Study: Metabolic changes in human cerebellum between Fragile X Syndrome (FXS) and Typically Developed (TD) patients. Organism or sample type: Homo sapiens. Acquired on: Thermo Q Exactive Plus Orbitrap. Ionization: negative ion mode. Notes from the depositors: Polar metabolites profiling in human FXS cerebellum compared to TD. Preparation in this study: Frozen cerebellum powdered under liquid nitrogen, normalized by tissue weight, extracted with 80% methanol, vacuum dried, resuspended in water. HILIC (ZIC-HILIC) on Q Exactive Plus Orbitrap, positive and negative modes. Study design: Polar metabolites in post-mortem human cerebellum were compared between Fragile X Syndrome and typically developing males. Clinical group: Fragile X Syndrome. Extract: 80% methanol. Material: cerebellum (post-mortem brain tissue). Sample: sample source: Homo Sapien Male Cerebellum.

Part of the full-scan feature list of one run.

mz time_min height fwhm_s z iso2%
129.091 13.21 5.9e5 6 - -
145.051 13.21 3.7e5 10 - -
132.056 13.21 3.6e5 12 - -
122.035 13.21 1.9e5 12 - -
121.028 13.24 2.3e5 16 - -
166.053 13.31 5.2e5 45 - -
94.979 13.31 3.9e5 15 - -
83.024 13.31 3.2e5 9 - -
107.035 13.33 4.6e5 7 - -
145.051 13.33 2.6e5 9 - -
93.033 13.38 9.5e5 17 - -
146.024 13.41 2.3e5 76 - -
106.040 13.48 1.4e6 9 - -
90.932 13.48 4.4e5 20 - -
121.028 13.53 2.1e5 9 - -
94.979 13.55 3.7e5 12 - -
91.021 13.55 2.3e5 52 - -
129.091 13.57 6.6e5 7 - -
93.033 13.62 9.7e5 7 - -
90.932 13.62 4.4e5 9 - -
166.053 13.65 5.3e5 19 - -
92.928 13.65 1.9e5 57 - -
89.023 13.67 3.9e5 7 1 -
129.091 13.70 5.9e5 10 - -
90.932 13.74 4.3e5 6 - -
93.033 13.79 9.5e5 20 - -
107.035 13.79 5.3e5 6 - -
89.023 13.79 3.8e5 7 - -
145.051 13.79 3.3e5 10 1 -
83.024 13.79 3.3e5 10 - -
148.051 13.79 2.3e5 10 - -
136.051 13.79 2.1e5 6 - -
122.035 13.79 1.9e5 9 - -
106.040 13.82 1.4e6 16 1 -
132.056 13.82 3.3e5 16 1 -
91.021 13.82 2.5e5 19 - -
107.035 13.91 4.6e5 4 - -
121.028 13.94 2.3e5 17 - -
166.053 13.96 5.1e5 17 - -
94.979 13.96 3.5e5 9 - -
129.091 13.99 6.4e5 39 - -
90.932 13.99 4.6e5 13 - -
106.040 14.06 1.2e6 12 - -
107.035 14.06 4.4e5 6 - -
121.028 14.06 2.2e5 6 - -
90.932 14.11 4.1e5 6 - -
89.023 14.18 4.5e5 13 - -
121.028 14.20 2.3e5 9 1 -
80.964 14.20 2.1e5 26 - -
166.053 14.23 5.2e5 12 - -
94.979 14.23 3.6e5 7 - -
106.040 14.33 1.5e6 6 - -
93.033 14.33 9.7e5 19 - -
107.035 14.33 5.2e5 7 - -
132.056 14.33 3.4e5 12 - -
91.021 14.33 2.4e5 16 - -
121.028 14.33 2.3e5 7 - -
91.021 14.49 2.5e5 7 - -
129.091 14.52 6.4e5 15 - -
115.075 14.57 5.0e5 12 - -
106.040 14.59 9.4e5 6 - -
89.023 14.62 3.8e5 6 - -
94.979 14.62 3.6e5 9 - -
121.028 14.62 2.4e5 23 - -
166.053 14.69 5.0e5 15 - -
91.021 14.74 2.3e5 16 - -
93.033 14.76 9.2e5 19 - -
90.932 14.76 4.3e5 10 - -
107.035 14.79 6.3e5 23 - -
146.024 14.79 2.3e5 62 - -
121.028 14.81 2.5e5 25 - -
166.053 14.83 5.4e5 12 - -
94.979 14.83 3.5e5 10 - -
114.933 14.83 2.0e5 57 - -
131.035 14.86 2.2e5 6 - -
129.091 14.91 7.1e5 32 - -
94.992 14.91 1.9e5 48 - -
90.932 14.93 3.9e5 6 - -
94.979 14.95 3.6e5 6 - -
91.021 14.98 2.4e5 26 - -
90.932 15.00 4.0e5 4 - -
89.023 15.10 4.3e5 26 - -
90.932 15.10 4.2e5 16 - -
143.107 15.10 3.3e5 107 - -
166.053 15.17 5.7e5 20 - -
80.964 15.17 2.2e5 80 - -
136.051 15.24 2.0e5 15 - -
94.992 15.27 2.3e5 13 - -
106.040 15.29 2.2e6 9 - -
107.035 15.29 8.6e5 7 - -
145.051 15.29 5.1e5 9 - -
132.056 15.29 4.5e5 9 - -
122.035 15.29 3.4e5 9 - -
131.035 15.29 2.7e5 7 - -
159.067 15.29 1.9e5 9 - -
120.056 15.29 1.9e5 20 - -
109.040 15.32 6.9e5 15 1 -
129.091 15.32 6.9e5 9 - -
83.024 15.32 4.0e5 9 - -
148.051 15.32 3.5e5 10 - -
